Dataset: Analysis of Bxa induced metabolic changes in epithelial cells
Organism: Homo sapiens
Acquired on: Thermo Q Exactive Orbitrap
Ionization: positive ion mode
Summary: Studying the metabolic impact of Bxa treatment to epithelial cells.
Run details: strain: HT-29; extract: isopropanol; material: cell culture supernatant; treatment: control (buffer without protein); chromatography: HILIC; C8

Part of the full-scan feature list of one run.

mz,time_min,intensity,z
202.119,8.55,1.9e4,-
158.027,8.55,8.8e4,-
163.123,8.55,5.6e4,1
430.129,8.55,3.5e4,1
218.138,8.55,2.9e4,-
143.959,8.56,9.6e4,1
186.981,8.56,9.2e4,-
154.059,8.56,4.1e4,-
136.048,8.57,3.0e4,-
152.071,8.58,6.8e4,-
228.098,8.58,6.2e4,1
166.086,8.58,5.5e4,-
216.063,8.58,4.4e4,-
482.406,8.58,2.6e4,-
150.058,8.58,1.9e4,-
186.981,8.59,1.1e5,-
158.027,8.59,9.7e4,-
72.081,8.59,5.4e4,-
298.101,8.59,2.5e4,-
276.119,8.59,1.3e5,1
86.096,8.59,1.1e5,-
144.982,8.59,7.0e4,-
141.983,8.59,6.0e4,-
191.040,8.59,5.2e4,-
143.959,8.60,1.3e5,-
226.951,8.60,2.8e4,-
123.080,8.60,7.7e4,-
152.071,8.60,6.8e4,1
353.117,8.60,3.4e4,-
141.983,8.61,8.3e4,-
228.196,8.61,3.5e4,1
143.959,8.62,1.4e5,-
161.970,8.62,1.0e5,-
74.096,8.62,9.5e4,1
262.180,8.62,3.5e4,1
100.112,8.62,2.1e4,-
145.954,8.63,5.7e4,-
250.178,8.63,4.4e4,1
146.980,8.63,3.4e4,-
140.068,8.63,3.1e4,-
306.895,8.63,2.6e4,-
102.055,8.63,2.3e4,-
188.979,8.63,2.0e4,-
163.133,8.63,1.2e5,-
140.996,8.63,1.0e5,-
158.027,8.63,9.4e4,-
242.077,8.63,5.9e4,-
142.991,8.63,4.2e4,-
434.189,8.63,3.4e4,-
116.972,8.63,3.3e4,-
140.962,8.63,2.6e4,-
238.907,8.63,2.3e4,-
163.965,8.64,4.2e4,-
399.251,8.64,2.9e4,-
438.379,8.64,2.3e4,-
171.186,8.64,2.1e4,-
347.156,8.64,1.4e5,1
102.128,8.64,3.8e4,-
86.096,8.65,1.1e5,-
104.071,8.65,1.4e5,1
369.138,8.65,2.5e4,-
167.031,8.66,2.0e4,-
226.105,8.67,8.8e4,1
144.102,8.67,5.9e4,1
205.120,8.67,2.2e4,-
168.099,8.67,2.5e4,-
296.046,8.68,2.7e4,-
86.096,8.69,1.1e5,1
83.060,8.70,4.4e4,-
130.069,8.70,3.7e4,-
248.149,8.70,2.1e4,-
123.040,8.71,9.1e4,-
237.033,8.71,2.0e4,-
286.089,8.71,6.2e4,1
257.939,8.72,1.0e5,1
262.165,8.72,3.8e4,-
197.041,8.72,2.7e4,-
130.086,8.72,1.3e5,1
215.051,8.73,5.9e4,1
82.537,8.73,8.7e4,-
239.016,8.73,3.3e4,1
124.041,8.73,2.8e4,-
74.530,8.73,2.6e4,-
182.963,8.73,2.3e4,-
210.072,8.73,2.2e4,-
301.037,8.73,2.1e4,1
268.961,8.74,1.2e5,1
314.954,8.74,1.0e5,1
364.931,8.74,9.8e4,1
382.929,8.74,6.7e4,-
410.924,8.74,6.6e4,-
309.975,8.74,6.6e4,1
268.948,8.74,6.6e4,1
288.956,8.74,4.5e4,1
496.909,8.74,3.7e4,-
412.921,8.74,3.6e4,1
411.925,8.74,3.4e4,-
332.964,8.74,3.3e4,1
497.910,8.74,3.1e4,-
356.981,8.74,2.8e4,-
